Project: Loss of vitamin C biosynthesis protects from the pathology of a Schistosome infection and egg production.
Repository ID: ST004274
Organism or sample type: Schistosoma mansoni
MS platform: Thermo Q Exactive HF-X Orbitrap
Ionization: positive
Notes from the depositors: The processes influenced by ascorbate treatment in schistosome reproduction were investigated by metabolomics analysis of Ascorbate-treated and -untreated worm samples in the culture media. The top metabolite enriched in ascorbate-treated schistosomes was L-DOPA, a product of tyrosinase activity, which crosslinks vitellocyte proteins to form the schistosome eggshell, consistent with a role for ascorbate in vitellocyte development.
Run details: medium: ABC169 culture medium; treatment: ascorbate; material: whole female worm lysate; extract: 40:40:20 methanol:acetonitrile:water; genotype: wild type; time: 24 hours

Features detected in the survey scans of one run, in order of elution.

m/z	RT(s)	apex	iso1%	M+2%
298.100	487	1.5e6	-	-
246.155	487	1.3e6	17	-
426.046	487	1.1e6	-	-
74.096	487	8.3e5	-	-
349.066	487	5.5e5	-	-
717.113	487	3.5e5	-	-
951.484	487	2.6e5	-	-
187.126	487	2.4e5	-	-
114.066	487	2.3e5	-	-
173.092	487	2.2e5	-	-
158.081	487	2.1e5	-	-
172.152	487	1.5e5	-	-
273.174	487	1.3e5	-	-
502.372	487	1.1e5	-	-
163.061	488	2.0e5	-	-
491.156	488	1.4e5	-	-
94.045	488	1.2e5	-	-
277.169	488	1.1e5	-	-
244.128	488	1.0e5	-	-
950.818	489	5.2e5	-	-
100.021	489	4.7e5	-	-
309.128	489	4.3e5	-	-
331.110	489	3.9e5	-	-
347.084	489	3.4e5	-	-
308.104	489	3.4e5	-	-
307.989	489	3.3e5	-	-
204.995	489	2.4e5	-	-
406.126	489	1.6e5	-	-
655.151	489	1.6e5	-	-
245.113	491	1.7e6	12	-
179.048	491	8.9e5	-	-
360.149	491	7.5e5	-	-
810.131	491	3.1e5	-	-
291.064	491	2.7e5	-	-
290.080	491	2.0e5	-	-
370.004	491	1.2e5	-	-
244.165	492	9.6e5	-	-
425.043	492	5.7e5	-	-
162.021	492	3.5e5	-	-
329.192	492	3.4e5	-	-
423.164	492	3.2e5	-	-
77.021	492	2.8e5	-	-
420.162	492	2.6e5	-	-
76.022	492	2.6e5	-	-
228.097	492	2.5e5	-	-
951.265	492	2.4e5	-	-
107.060	492	1.5e5	-	-
77.022	492	1.4e5	-	-
568.183	492	1.2e5	-	-
213.159	492	1.1e5	-	-
369.121	492	1.1e5	-	-
365.104	493	1.8e6	15	-
306.129	493	1.0e6	-	-
331.095	493	9.7e5	-	-
248.160	493	8.7e5	-	-
381.078	493	8.2e5	14	-
80.049	493	6.0e5	-	-
352.054	493	5.9e5	-	-
85.028	493	5.8e5	-	-
233.058	493	5.1e5	-	-
950.710	493	4.5e5	-	-
335.063	493	4.1e5	-	-
412.111	493	3.7e5	-	-
473.234	493	3.0e5	-	-
519.177	493	2.9e5	-	-
475.279	493	2.8e5	-	-
472.250	493	2.5e5	-	-
504.179	493	2.4e5	-	-
142.032	493	2.3e5	-	-
659.137	493	2.1e5	-	-
98.060	493	1.5e5	-	-
834.598	493	1.4e5	-	-
345.139	493	1.3e5	-	-
167.048	493	1.1e5	-	-
77.807	493	1.1e5	-	-
111.091	493	9.9e4	-	-
148.064	494	1.4e6	-	-
148.057	494	1.3e6	-	-
148.094	494	1.2e6	-	-
148.028	494	7.9e5	-	-
249.108	494	7.2e5	-	-
285.119	494	4.6e5	-	-
301.186	494	3.3e5	-	-
368.028	494	3.1e5	-	-
328.111	494	2.6e5	-	-
82.065	494	2.1e5	-	-
131.033	494	2.1e5	-	-
159.112	494	1.9e5	-	-
258.144	494	1.5e5	-	-
227.102	494	1.0e5	-	-
171.076	495	5.6e5	-	-
950.935	495	5.2e5	-	-
148.054	495	4.7e5	-	-
148.072	495	3.6e5	-	-
148.048	495	3.5e5	-	-
192.024	495	3.0e5	-	-
344.084	495	2.8e5	-	-
951.153	495	2.7e5	-	-
147.587	495	2.4e5	-	-
207.998	495	2.3e5	-	-
148.046	495	2.3e5	-	-
374.036	495	2.2e5	-	-
262.200	495	2.2e5	-	-
148.536	495	2.1e5	-	-
342.140	495	1.2e5	-	-
148.094	496	8.3e5	-	-
390.010	496	1.7e5	-	-
212.152	496	1.4e5	-	-
310.200	496	1.1e5	-	-
353.077	497	2.1e5	-	-
951.043	497	2.0e5	-	-
274.103	497	1.6e5	-	-
303.177	499	8.3e5	-	-
172.071	499	1.5e5	-	-
120.081	499	9.9e4	-	-
97.028	499	9.4e4	-	-
124.087	500	3.7e5	-	-
91.054	500	3.1e5	-	-
231.097	500	3.0e5	-	-
347.166	500	2.8e5	-	-
707.824	500	2.5e5	44	-
72.081	500	1.5e5	-	-
178.122	500	1.4e5	-	-
332.098	500	1.3e5	-	-
182.081	500	1.0e5	-	-
245.076	500	8.6e4	-	-
298.096	501	9.8e5	10	-
72.081	501	4.4e5	-	-
74.024	501	2.9e5	-	-
212.101	501	2.6e5	-	-
804.058	501	2.0e5	-	-
158.165	501	1.9e5	-	-
169.133	501	1.7e5	-	-
193.982	501	1.5e5	-	-
125.107	501	1.4e5	-	-
286.150	501	1.1e5	-	-
206.077	501	7.9e4	-	-
123.030	501	7.8e4	-	-
157.097	501	7.0e4	-	-
193.133	501	7.0e4	-	-
289.161	502	3.6e5	-	-
372.186	502	1.6e5	-	-
378.070	502	1.3e5	-	-
549.050	502	1.1e5	-	-
320.078	502	1.1e5	-	-
99.785	502	6.7e4	-	-
262.150	503	1.1e6	11	-
511.095	503	8.4e5	13	-
88.039	503	7.6e5	-	-
527.069	503	2.2e5	-	-
178.008	503	2.0e5	-	-
116.073	503	1.6e5	-	-
264.039	503	1.3e5	-	-
806.190	503	1.1e5	-	-
488.244	503	6.4e4	-	-
332.192	503	6.3e4	-	-
155.081	503	6.2e4	-	-
212.087	504	7.6e5	-	-
474.171	504	1.7e5	-	-
333.168	504	1.6e5	-	-
918.922	504	1.3e5	-	-
919.357	504	8.4e4	-	-
212.587	504	8.1e4	-	-
590.424	504	6.4e4	-	-
201.087	505	2.8e5	-	-
273.119	505	2.2e5	-	-
533.076	505	1.7e5	-	-
118.064	505	1.5e5	-	-
116.073	505	1.4e5	-	-
350.106	505	7.8e4	-	-
806.567	505	7.7e4	-	-
109.101	505	6.5e4	-	-
731.362	507	8.5e5	35	-
328.124	507	5.2e5	-	-
128.953	507	1.4e5	-	-
78.956	507	1.1e5	-	-
194.153	507	9.9e4	-	-
194.081	507	5.3e4	-	-
365.206	507	5.0e4	-	-
275.134	508	1.1e5	-	-
293.083	508	8.3e4	-	-
539.120	508	7.9e4	-	-
91.094	509	2.1e5	-	-
353.026	509	1.2e5	-	-
126.102	509	1.1e5	-	-
172.116	509	1.0e5	-	-
224.128	509	9.4e4	-	-
241.030	510	1.4e6	-	-
205.081	510	9.8e5	-	-
331.044	510	8.2e5	12	-
731.864	510	7.5e5	18	-
742.353	510	2.5e5	93	-
372.070	510	2.2e5	-	-
118.089	510	1.6e5	-	-
152.047	510	1.6e5	-	-
804.558	510	1.3e5	-	-
918.639	510	1.3e5	-	-
803.931	510	1.1e5	154	-
118.090	510	1.0e5	-	-
301.150	510	9.8e4	-	-
430.087	510	7.9e4	-	-
94.045	510	5.8e4	-	-
170.092	511	4.2e5	-	-
332.203	511	2.3e5	-	-
510.159	511	1.8e5	-	-
714.831	511	1.7e5	69	-
252.046	511	1.4e5	-	-
762.276	511	1.4e5	-	-
156.963	511	1.3e5	-	-
750.340	511	1.2e5	-	-
124.039	511	9.0e4	-	-
123.080	511	8.9e4	-	-
414.320	511	7.0e4	-	-
329.127	511	6.9e4	-	-
275.170	512	1.6e6	9	-
234.144	512	1.3e6	9	-
261.155	512	5.7e5	-	-
242.076	512	2.0e5	-	-
263.013	512	1.8e5	-	-
278.986	512	1.5e5	-	-
118.082	512	1.4e5	-	-
227.063	512	1.3e5	-	-
919.066	512	1.1e5	-	-
267.107	512	1.0e5	-	-
243.026	512	9.8e4	-	-
459.207	512	9.7e4	-	-
315.066	512	9.3e4	-	-
997.911	512	7.5e4	-	-
219.097	513	1.2e6	8	-
285.118	513	5.7e5	17	-
312.177	513	3.0e5	-	-
730.235	513	2.9e5	-	-
156.113	513	2.7e5	-	-
331.053	513	1.3e5	-	-
255.584	513	1.2e5	-	-
746.209	513	1.1e5	-	-
305.145	513	7.3e4	-	-
372.101	513	6.8e4	-	-
315.079	515	1.1e6	-	-
249.108	515	6.3e5	-	-
284.171	515	4.3e5	-	-
235.080	515	3.0e5	-	-
236.072	515	2.1e5	-	-
74.097	515	1.5e5	-	-
241.079	515	1.2e5	-	-
587.191	515	1.1e5	-	-
566.131	515	8.1e4	-	-
290.145	516	1.7e6	7	-
271.103	516	7.6e5	-	-
319.160	516	7.1e5	-	-
204.086	516	5.5e5	-	-
279.154	516	2.7e5	-	-
293.097	516	2.6e5	-	-
324.045	516	2.2e5	-	-
203.057	516	1.4e5	-	-
320.064	516	1.4e5	-	-
143.081	516	6.2e4	-	-
304.161	517	1.6e6	11	-
263.060	517	2.6e5	-	-
105.042	517	2.5e5	-	-
390.104	517	2.4e5	-	-
472.156	517	2.1e5	-	-
358.134	517	2.0e5	-	-
369.125	517	1.6e5	-	-
245.076	517	1.5e5	-	-
409.111	517	1.5e5	-	-
543.131	517	1.3e5	-	-
261.087	517	1.1e5	-	-
96.063	517	1.1e5	-	-
264.090	517	9.9e4	-	-
362.202	517	8.2e4	-	-
110.050	517	8.1e4	-	-
170.094	517	7.8e4	-	-
110.093	517	7.7e4	-	-
167.081	517	7.2e4	-	-
590.425	517	5.7e4	-	-
260.052	518	1.5e6	-	-
262.103	518	1.2e6	10	-
191.066	518	1.0e6	-	-
391.100	518	8.3e5	16	-
277.139	518	7.2e5	-	-
407.074	518	6.5e5	-	-
310.112	518	3.7e5	-	-
347.228	518	3.5e5	-	-
282.034	518	3.5e5	-	-
93.045	518	2.9e5	-	-
292.101	518	2.7e5	-	-
198.097	518	2.7e5	-	-
156.071	518	2.5e5	-	-
213.048	518	2.2e5	-	-
951.042	518	2.1e5	-	-
361.182	518	2.0e5	-	-
130.086	518	1.9e5	-	-
406.078	518	1.9e5	-	-
888.321	518	1.8e5	-	-
239.069	518	1.8e5	-	-
229.022	518	1.5e5	-	-
918.782	518	1.5e5	-	-
418.203	518	1.3e5	-	-
388.634	518	1.3e5	-	-
377.176	518	1.2e5	-	-
389.213	518	1.1e5	-	-
349.134	518	1.1e5	-	-
272.017	518	9.8e4	-	-
366.186	518	9.5e4	-	-
239.095	518	8.4e4	-	-
243.109	518	7.3e4	-	-
347.049	518	6.7e4	-	-
157.080	519	2.0e6	7	-
292.113	519	1.5e6	11	-
235.092	519	1.5e6	9	-
84.081	519	7.5e5	-	-
284.084	519	4.3e5	-	-
527.156	519	4.0e5	-	-
79.990	519	3.9e5	-	-
319.124	519	3.1e5	-	-
252.072	519	3.0e5	-	-
157.073	519	3.0e5	-	-
341.106	519	2.8e5	-	-
277.158	519	2.6e5	-	-
385.145	519	2.4e5	-	-
217.081	519	2.2e5	-	-
804.182	519	2.0e5	-	-
257.074	519	2.0e5	-	-
81.045	519	1.9e5	-	-
225.408	519	1.8e5	-	-
376.181	519	1.6e5	-	-
346.182	519	1.6e5	-	-
405.198	519	1.6e5	-	-
247.139	519	1.6e5	-	-
714.939	519	1.4e5	-	-
175.118	519	1.3e5	-	-
82.052	519	1.2e5	-	-
951.153	519	1.2e5	-	-
421.172	519	1.1e5	-	-
410.212	519	1.0e5	-	-
129.102	519	9.1e4	-	-
358.171	519	8.9e4	-	-
213.094	519	8.7e4	-	-
202.107	519	7.0e4	-	-
499.213	519	6.0e4	-	-
118.064	519	5.6e4	-	-
219.133	520	3.5e5	-	-
245.056	520	3.2e5	-	-
314.095	520	2.5e5	-	-
156.073	520	2.4e5	-	-
156.041	520	2.3e5	-	-
357.079	520	2.2e5	-	-
522.201	520	1.5e5	-	-
390.197	520	1.3e5	-	-
273.047	520	1.2e5	-	-
156.087	520	1.1e5	-	-
172.152	520	1.0e5	-	-
152.070	520	9.9e4	-	-
300.079	520	9.2e4	-	-
123.030	520	7.9e4	-	-
276.118	521	1.2e6	12	-
209.059	521	5.4e5	-	-
349.102	521	4.6e5	23	-
318.176	521	3.9e5	-	-
300.058	521	3.5e5	-	-
261.030	521	3.5e5	-	-
156.080	521	3.2e5	-	-
286.043	521	1.2e5	-	-
187.108	521	1.2e5	-	-
190.118	521	7.5e4	-	-
122.106	521	7.5e4	-	-
306.004	521	7.3e4	-	-
223.074	523	2.2e6	7	-
276.155	523	2.0e6	-	-
88.021	523	4.5e5	-	-
173.020	523	2.2e5	-	-
492.239	523	1.9e5	-	-
675.214	523	1.8e5	-	-
277.092	523	1.1e5	-	-
879.437	523	9.6e4	-	-
888.068	523	9.5e4	-	-
90.056	523	8.4e4	-	-
244.092	523	6.7e4	-	-
284.052	524	2.0e5	-	-
503.130	524	1.8e5	-	-
314.074	524	1.7e5	-	-
360.093	524	1.5e5	-	-
212.088	524	1.3e5	-	-
126.102	524	1.2e5	-	-
134.027	524	1.2e5	-	-
280.989	524	8.6e4	-	-
333.176	524	8.6e4	-	-
137.065	524	7.9e4	-	-
232.140	525	1.6e6	6	-
338.612	525	1.1e6	-	-
242.077	525	3.8e5	-	-
598.032	525	1.9e5	-	-
273.590	525	1.0e5	-	-
259.113	525	9.5e4	-	-
159.076	525	9.1e4	-	-
395.010	525	7.6e4	-	-
90.071	525	7.2e4	-	-
117.102	525	6.4e4	-	-
327.090	525	5.4e4	-	-
